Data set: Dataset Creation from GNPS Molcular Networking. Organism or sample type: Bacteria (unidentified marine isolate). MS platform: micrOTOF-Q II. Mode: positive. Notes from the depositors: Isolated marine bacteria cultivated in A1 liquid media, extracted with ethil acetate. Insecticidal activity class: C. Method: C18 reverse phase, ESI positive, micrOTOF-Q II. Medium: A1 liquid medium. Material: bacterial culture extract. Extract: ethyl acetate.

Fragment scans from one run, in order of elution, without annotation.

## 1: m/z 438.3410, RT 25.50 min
(95.080 392),(97.065 423),(105.064 272),(106.070 336),(109.095 392),(132.060 344),(140.110 368),(227.195 999),(259.111 296),(263.136 400),(271.227 296),(283.011 296),(284.211 272),(297.216 384),(301.140 727),(302.144 296),(312.225 416),(314.287 296),(320.160 288),(321.233 288),(323.178 503),(324.077 296),(327.320 312),(343.154 352),(345.235 304),(379.029 448),(379.252 320),(380.143 280),(383.270 360),(384.286 376),(419.325 959),(421.308 336),(422.300 655),(423.272 304),(436.263 407),(436.384 544)

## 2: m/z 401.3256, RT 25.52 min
(95.070 66),(97.098 62),(107.096 53),(109.100 60),(277.214 460),(278.227 79),(295.224 616),(296.227 128),(365.305 280),(366.307 109),(399.271 999)

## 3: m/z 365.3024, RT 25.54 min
(90.859 91),(96.037 215),(101.094 279),(107.088 387),(108.095 140),(109.059 215),(115.080 242),(119.064 199),(121.091 204),(121.954 43),(277.093 231),(277.219 999),(293.315 48),(295.221 478),(296.030 97),(298.273 215),(298.922 274),(299.181 172),(303.112 258),(306.258 220),(311.175 177),(313.291 118),(322.285 204),(323.151 215),(324.248 59),(329.162 140),(335.162 258),(337.238 177),(339.390 188),(347.307 156),(348.247 226),(349.288 295),(350.104 166),(350.300 97),(361.103 269),(363.306 231)

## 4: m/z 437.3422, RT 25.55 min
(92.050 199),(105.063 532),(110.059 432),(110.991 251),(113.090 216),(117.065 216),(127.033 257),(139.053 356),(277.219 240),(280.266 216),(281.148 222),(289.074 193),(301.152 222),(302.143 444),(304.208 210),(308.148 234),(312.955 187),(335.171 210),(337.249 240),(345.244 298),(347.124 228),(354.328 210),(366.316 234),(367.182 245),(368.332 280),(386.374 199),(402.314 234),(409.360 269),(417.308 205),(419.342 625),(420.340 508),(421.316 269),(422.260 280),(432.142 240),(435.120 298),(435.340 999)

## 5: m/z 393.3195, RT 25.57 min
(89.056 538),(90.027 581),(93.057 472),(95.074 450),(98.093 494),(101.060 472),(107.080 428),(117.079 483),(121.032 669),(122.049 472),(130.069 999),(142.086 450),(161.168 428),(227.196 691),(275.139 769),(279.290 395),(284.133 395),(290.257 373),(292.945 472),(296.195 395),(301.130 439),(303.231 362),(309.086 406),(311.124 560),(320.145 340),(329.221 417),(332.249 384),(336.196 373),(338.097 483),(355.265 527),(356.285 867),(357.290 417),(376.223 603),(377.153 472),(377.279 450),(391.365 483)

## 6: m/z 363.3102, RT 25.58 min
(77.041 244),(91.053 621),(99.042 512),(101.054 390),(103.079 292),(105.034 621),(107.074 171),(109.061 853),(110.054 719),(148.039 512),(191.999 158),(277.075 402),(277.222 707),(284.242 560),(292.091 341),(295.221 999),(296.230 439),(305.282 548),(318.115 585),(321.090 219),(330.120 195),(331.184 341),(332.125 378),(340.291 414),(344.057 378),(345.300 292),(345.703 329),(348.177 585),(351.214 390),(361.249 378)

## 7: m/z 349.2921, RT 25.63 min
(91.052 799),(95.074 872),(97.098 399),(107.082 708),(133.089 872),(141.160 781),(149.041 781),(151.092 999),(255.068 436),(263.105 781),(274.098 345),(299.210 345),(300.260 381),(300.931 127),(304.177 654),(307.103 200),(311.128 363),(313.234 672),(317.235 563),(319.248 872),(329.189 599),(331.061 163),(333.159 381),(347.138 581)

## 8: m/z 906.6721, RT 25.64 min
(107.044 290),(261.177 239),(262.988 290),(291.220 251),(293.222 509),(298.169 239),(321.233 251),(323.277 251),(343.130 999),(343.234 264),(350.257 335),(358.174 251),(361.200 309),(365.160 219),(367.265 239),(373.294 245),(385.155 232),(395.294 258),(408.308 445),(423.304 541),(431.206 245),(435.282 245),(447.113 213),(448.232 213),(452.147 297),(465.391 226),(473.342 232),(484.350 219),(493.256 264),(502.244 258),(523.366 232),(551.510 258),(757.320 239),(845.493 361),(890.670 251),(891.647 625)

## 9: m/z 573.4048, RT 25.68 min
(111.072 139),(113.106 142),(121.054 191),(133.078 201),(149.036 186),(159.147 124),(180.082 126),(265.175 121),(270.040 183),(277.168 168),(283.219 121),(291.242 114),(297.241 999),(298.229 129),(301.055 132),(301.143 452),(301.282 237),(309.206 124),(317.256 137),(327.239 121),(333.178 157),(344.174 124),(359.207 126),(362.113 269),(372.164 232),(374.365 134),(421.113 126),(430.298 114),(434.247 126),(459.340 129),(478.230 116),(503.300 163),(529.386 191),(537.346 114),(538.170 124),(570.572 160)

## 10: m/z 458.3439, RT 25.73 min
(121.066 86),(271.152 63),(291.231 159),(315.181 999),(316.185 147),(441.330 181),(442.311 46)

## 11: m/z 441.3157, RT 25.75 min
(88.922 561),(98.059 520),(105.075 999),(108.102 347),(109.101 398),(125.033 398),(129.068 377),(177.065 438),(260.043 398),(261.218 387),(262.197 408),(271.163 387),(279.158 418),(284.272 398),(287.235 428),(297.031 398),(313.104 469),(315.184 551),(320.035 367),(321.206 428),(321.908 377),(322.131 490),(324.089 459),(345.277 408),(360.335 377),(381.284 438),(388.272 377),(395.129 377),(407.286 377),(412.106 387),(415.232 377),(424.294 683),(424.407 520),(425.418 367),(439.305 581),(439.427 561)

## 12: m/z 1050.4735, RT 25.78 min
(104.103 26),(155.071 183),(156.077 20),(258.759 12),(301.038 12),(305.963 20),(327.138 42),(343.122 28),(344.127 12),(345.148 42),(413.178 26),(431.201 12),(453.195 21),(481.320 12),(499.222 13),(500.222 12),(517.229 25),(524.375 31),(525.362 30),(526.360 15),(539.204 27),(546.362 42),(603.275 28),(622.272 12),(625.251 36),(671.293 26),(672.285 15),(712.241 14),(775.351 12),(776.339 17),(883.353 19),(969.400 16),(1033.444 17),(1034.469 12),(1048.742 19),(1050.470 999)

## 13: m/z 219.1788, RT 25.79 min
(91.047 802),(92.058 316),(93.064 266),(94.067 133),(95.079 183),(96.891 133),(97.091 165),(103.053 165),(105.066 999),(107.077 367),(108.050 188),(109.968 82),(114.959 69),(115.050 147),(116.062 174),(119.070 73),(121.094 202),(125.018 50),(131.055 179),(133.103 115),(137.091 206),(139.104 128),(147.079 160),(159.088 133),(163.007 73),(163.108 206)

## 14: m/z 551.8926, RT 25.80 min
(105.069 749),(109.098 466),(112.075 433),(113.126 400),(127.028 500),(131.054 491),(133.085 608),(171.064 383),(261.240 425),(280.094 375),(281.235 391),(287.142 391),(290.164 458),(301.138 832),(301.272 832),(302.285 433),(309.194 608),(310.306 549),(327.212 533),(347.277 383),(372.131 433),(377.119 400),(384.145 599),(393.310 416),(406.234 391),(410.327 425),(414.326 666),(441.260 599),(465.243 999),(529.327 541),(532.382 899),(533.364 649),(534.393 599),(539.420 391),(547.321 874),(549.387 441)

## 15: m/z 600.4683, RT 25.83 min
(133.079 223),(256.141 116),(266.145 111),(273.225 125),(274.252 149),(286.193 121),(301.147 201),(302.255 104),(307.248 163),(311.181 130),(316.189 137),(319.228 246),(320.025 114),(320.228 168),(321.239 166),(335.294 128),(353.255 218),(368.277 121),(397.128 114),(407.289 125),(410.332 107),(415.255 173),(431.030 104),(447.271 125),(467.265 140),(509.498 116),(529.415 175),(558.392 118),(565.406 104),(580.401 121),(581.030 107),(583.436 490),(584.438 386),(585.453 137),(598.386 208),(600.461 999)

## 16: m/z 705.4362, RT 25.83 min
(105.070 999),(106.076 93),(109.108 59),(133.086 93),(259.051 55),(284.101 52),(297.192 89),(302.135 51),(314.193 52),(327.744 55),(331.193 57),(384.258 73),(397.235 64),(398.220 62),(409.324 85),(423.162 62),(423.313 119),(426.279 82),(427.267 59),(458.333 78),(477.278 133),(496.830 59),(507.438 56),(532.332 52),(540.822 57),(543.136 60),(546.355 74),(571.439 85),(686.496 81),(688.429 52),(689.418 56),(690.480 57),(696.465 53),(702.525 111),(703.485 355),(705.437 87)

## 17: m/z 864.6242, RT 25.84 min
(109.108 327),(116.055 211),(271.157 237),(309.993 269),(311.123 295),(311.327 263),(312.331 378),(324.210 250),(327.090 263),(338.036 211),(341.205 230),(380.191 237),(389.263 243),(394.185 230),(401.117 218),(408.329 275),(409.285 218),(411.246 327),(416.288 250),(417.295 224),(422.309 218),(423.325 403),(426.170 237),(444.274 275),(467.200 320),(470.375 218),(476.422 275),(483.361 218),(487.290 999),(489.273 224),(520.537 275),(524.401 320),(531.404 243),(561.245 230),(576.092 224),(671.304 250)

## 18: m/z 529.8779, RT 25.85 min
(107.084 263),(108.065 244),(131.064 527),(133.082 353),(177.115 338),(261.110 239),(273.148 428),(283.169 999),(291.143 343),(291.227 636),(292.233 328),(301.131 318),(309.186 686),(310.189 428),(312.216 244),(313.135 418),(314.185 268),(327.195 398),(370.268 239),(384.306 428),(397.235 477),(414.475 239),(428.250 239),(476.128 278),(477.359 308),(491.174 318),(494.390 249),(497.342 244),(503.297 492),(510.347 278),(515.328 293),(521.200 249),(527.147 333),(527.399 567),(527.515 398),(528.350 457)

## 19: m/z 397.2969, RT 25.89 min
(98.080 417),(100.072 382),(102.977 417),(105.065 556),(109.105 269),(117.964 313),(120.087 348),(122.100 313),(130.063 278),(131.084 391),(271.201 287),(289.253 269),(291.182 295),(299.196 278),(309.186 365),(309.265 269),(311.122 322),(314.088 313),(315.289 374),(319.257 356),(325.155 356),(330.052 339),(336.034 287),(344.189 365),(352.334 530),(353.347 400),(357.192 417),(363.319 504),(365.162 408),(365.300 322),(368.345 747),(371.318 304),(379.224 348),(382.318 339),(395.328 408),(397.300 999)

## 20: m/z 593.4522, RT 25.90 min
(107.087 40),(109.094 19),(121.063 65),(277.164 29),(279.166 34),(291.232 154),(292.234 75),(296.228 17),(305.254 20),(311.133 40),(317.116 17),(317.232 30),(319.182 314),(320.184 49),(321.184 28),(335.257 74),(336.265 59),(341.207 28),(359.206 19),(387.245 19),(388.250 18),(403.224 17),(429.251 19),(441.311 27),(447.264 117),(448.257 81),(449.248 23),(455.297 18),(534.246 20),(573.396 267),(574.400 308),(575.407 90),(576.407 26),(590.427 212),(591.423 216),(593.445 999)

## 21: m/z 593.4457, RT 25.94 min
(93.061 18),(95.080 14),(107.074 16),(121.064 19),(135.088 15),(169.073 21),(210.107 11),(273.113 9),(273.194 12),(277.169 43),(279.171 17),(291.225 68),(292.233 44),(309.277 11),(311.108 37),(315.264 10),(316.136 12),(317.247 16),(319.180 169),(320.187 60),(343.226 11),(368.099 10),(387.242 19),(430.246 10),(440.197 10),(447.256 45),(448.264 22),(455.312 16),(516.167 10),(573.398 145),(574.404 107),(575.413 39),(576.400 15),(590.423 62),(591.423 84),(593.445 999)

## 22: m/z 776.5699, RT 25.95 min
(130.037 122),(142.944 64),(270.024 77),(275.057 72),(288.147 71),(301.138 93),(304.193 84),(328.127 74),(337.201 68),(356.104 77),(375.245 148),(376.246 129),(391.102 66),(405.181 66),(406.306 60),(407.309 103),(416.276 61),(423.321 170),(424.297 113),(435.217 72),(451.353 60),(456.254 68),(462.202 77),(500.365 87),(503.247 60),(539.259 64),(563.332 77),(591.366 301),(592.345 108),(593.353 101),(601.401 63),(741.513 66),(748.542 80),(759.547 68),(760.293 60),(776.563 999)

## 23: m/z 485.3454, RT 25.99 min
(91.046 258),(98.066 258),(101.074 258),(105.064 478),(117.070 290),(118.042 236),(121.104 252),(130.060 252),(133.085 634),(145.102 231),(147.100 236),(259.114 328),(268.122 210),(279.151 258),(288.199 274),(291.239 660),(293.135 301),(309.180 258),(324.272 226),(335.255 306),(342.329 226),(343.129 344),(356.085 204),(359.204 494),(359.342 231),(367.344 215),(429.381 236),(437.494 204),(449.292 215),(450.230 220),(466.237 306),(469.430 226),(482.528 285),(483.316 489),(483.468 236),(485.352 999)

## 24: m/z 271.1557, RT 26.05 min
(91.074 447),(104.064 999),(113.121 158)

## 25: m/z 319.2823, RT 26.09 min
(81.075 104),(91.056 294),(95.080 521),(100.071 343),(109.094 196),(117.088 184),(121.057 264),(125.127 337),(128.069 313),(135.113 282),(147.033 196),(217.124 184),(285.226 282),(303.107 80),(305.045 239),(317.122 999)

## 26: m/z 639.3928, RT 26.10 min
(105.069 999),(106.077 43),(321.163 81),(329.186 44),(331.231 189),(343.134 191),(344.132 44),(384.159 42),(477.282 56)

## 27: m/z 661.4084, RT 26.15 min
(91.051 54),(103.048 48),(105.069 999),(106.071 214),(133.083 80),(321.147 120),(327.184 70),(331.235 134),(332.243 56),(333.701 42),(343.133 225),(344.134 121),(345.133 67),(352.313 44),(353.244 54),(361.095 54),(366.254 57),(641.505 51),(644.419 50),(658.519 84),(659.481 106)

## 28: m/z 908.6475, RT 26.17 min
(133.091 481),(295.095 361),(301.270 999),(337.767 277),(343.178 361),(370.276 530),(375.232 686),(387.896 325),(390.073 325),(396.043 289),(403.251 241),(423.314 253),(428.878 253),(467.098 241),(468.289 409),(469.306 433),(471.191 301),(492.138 385),(493.413 457),(493.816 397),(496.247 518),(501.305 289),(515.968 313),(557.417 409),(586.435 385),(604.327 518),(609.148 373),(753.251 253),(821.489 253),(826.370 289),(858.288 433),(859.477 289),(878.091 385),(893.176 686),(894.554 421),(906.637 241)

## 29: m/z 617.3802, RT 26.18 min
(103.054 59),(105.068 999),(106.072 61),(321.148 112),(321.231 49),(329.187 44)

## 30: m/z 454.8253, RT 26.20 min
(103.036 88),(105.063 115),(107.082 97),(109.123 103),(117.065 80),(119.086 94),(121.075 126),(131.093 99),(291.230 367),(314.903 86),(315.179 999),(328.141 86),(329.136 94),(331.249 97),(335.235 97),(348.262 90),(383.320 84),(387.164 82),(390.313 105),(394.378 101),(398.226 92),(412.163 82),(414.117 101),(417.289 126),(419.284 153),(420.415 105),(425.240 109),(431.130 107),(437.233 97),(437.491 99),(438.429 745),(439.421 267),(441.315 489),(441.885 122),(452.266 84),(453.277 220)

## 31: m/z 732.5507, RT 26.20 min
(101.059 35),(109.093 26),(133.080 38),(285.105 22),(296.183 21),(309.190 26),(327.246 21),(353.204 54),(375.252 51),(381.210 25),(385.224 38),(398.265 32),(423.310 49),(424.301 52),(432.294 21),(529.015 22),(540.417 22),(547.336 518),(548.338 121),(549.329 38),(683.185 22),(719.487 52),(730.774 28),(732.550 999)

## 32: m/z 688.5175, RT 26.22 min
(89.052 39),(107.081 62),(111.072 34),(130.035 62),(133.087 78),(134.081 39),(298.078 38),(299.213 42),(301.155 59),(303.228 36),(307.145 31),(309.200 71),(327.202 31),(353.221 71),(357.130 36),(359.109 34),(367.238 47),(369.155 32),(387.280 32),(415.246 34),(448.307 31),(474.403 31),(489.170 34),(503.303 748),(504.319 107),(551.506 35),(569.381 37),(597.236 36),(615.466 38),(642.283 34),(671.493 78),(672.494 59),(672.735 35),(682.958 34),(686.492 39),(688.520 999)

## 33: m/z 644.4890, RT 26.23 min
(105.075 88),(106.069 113),(107.086 57),(109.114 39),(110.082 44),(122.066 55),(279.141 40),(293.200 40),(301.137 44),(307.263 53),(309.182 107),(316.201 62),(324.207 40),(337.249 43),(343.137 100),(344.134 61),(347.147 42),(350.190 44),(363.065 44),(365.263 50),(415.250 85),(423.340 46),(459.280 960),(459.417 125),(460.280 223),(462.286 45),(479.254 49),(487.366 46),(505.315 56),(627.464 100),(628.466 55),(641.497 43),(642.348 102),(642.551 46),(644.493 999)

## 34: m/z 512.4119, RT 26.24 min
(100.073 411),(104.104 462),(105.090 336),(107.078 437),(110.052 680),(111.044 562),(118.105 344),(141.168 403),(148.072 361),(272.721 336),(273.234 722),(277.211 344),(278.166 403),(284.276 344),(288.278 411),(291.095 504),(300.078 386),(307.284 336),(313.216 327),(327.197 428),(329.193 529),(341.303 999),(343.135 369),(372.066 327),(379.329 814),(386.430 327),(417.336 428),(426.372 336),(429.320 554),(477.379 327),(485.342 336),(493.281 361),(495.365 369),(510.108 378),(510.271 504),(510.464 361)

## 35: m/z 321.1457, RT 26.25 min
(95.074 323),(105.065 343),(144.088 541),(157.111 333),(161.128 406),(203.118 468),(245.184 219),(284.050 312),(285.217 385),(286.140 541),(287.242 999),(288.200 593),(302.167 114),(302.669 94),(305.248 395),(305.997 94),(319.207 385)

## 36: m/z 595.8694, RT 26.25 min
(105.069 999),(106.074 56),(301.141 99),(315.155 110),(316.163 50),(329.187 52),(343.125 56),(373.217 59),(593.435 115)

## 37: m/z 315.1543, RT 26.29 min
(97.060 40),(102.089 37),(105.041 88),(109.097 32),(123.072 35),(132.092 37),(190.785 21),(246.229 39),(259.094 53),(261.216 24),(264.258 31),(267.188 28),(278.261 26),(279.232 74),(280.227 38),(284.083 79),(296.248 32),(298.238 42),(298.828 19),(301.176 36),(313.209 64),(315.156 999)

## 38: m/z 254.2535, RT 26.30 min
(91.052 706),(93.065 488),(95.081 413),(96.089 264),(96.995 132),(97.060 999),(98.070 86),(99.065 195),(99.983 75),(100.073 804),(105.074 379),(107.089 787),(108.085 327),(109.098 947),(111.100 528),(114.101 419),(119.080 230),(120.076 235),(121.091 327),(122.088 241),(125.095 327),(128.057 362),(129.011 80),(135.144 247),(137.174 276),(139.143 190),(140.106 230),(143.087 281),(149.124 172),(160.948 80),(237.244 161)

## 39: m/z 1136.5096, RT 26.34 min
(155.072 229),(241.111 16),(270.047 17),(327.146 70),(343.130 36),(344.144 18),(345.156 65),(346.209 16),(373.224 15),(384.164 16),(431.187 15),(440.138 17),(453.194 29),(492.821 14),(500.215 20),(539.218 26),(572.403 16),(579.396 14),(580.659 15),(585.235 14),(602.366 15),(625.247 23),(663.275 19),(706.602 14),(711.297 17),(797.321 33),(821.581 14),(830.641 22),(842.316 14),(848.218 14),(883.364 23),(884.388 17),(1055.442 38),(1133.628 65),(1134.650 36),(1136.510 999)

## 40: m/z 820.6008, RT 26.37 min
(105.061 22),(133.107 25),(135.103 22),(261.208 21),(279.254 22),(301.266 49),(303.278 43),(307.154 20),(309.208 21),(335.287 23),(343.137 48),(353.220 23),(354.231 27),(371.201 23),(380.258 22),(382.385 20),(387.413 25),(388.749 25),(397.252 30),(423.310 33),(452.314 21),(483.321 23),(484.270 20),(490.279 19),(523.299 33),(562.241 20),(565.091 21),(610.460 22),(716.517 20),(741.209 25),(746.288 21),(803.566 125),(804.576 303),(804.789 29),(805.575 78),(820.598 999)
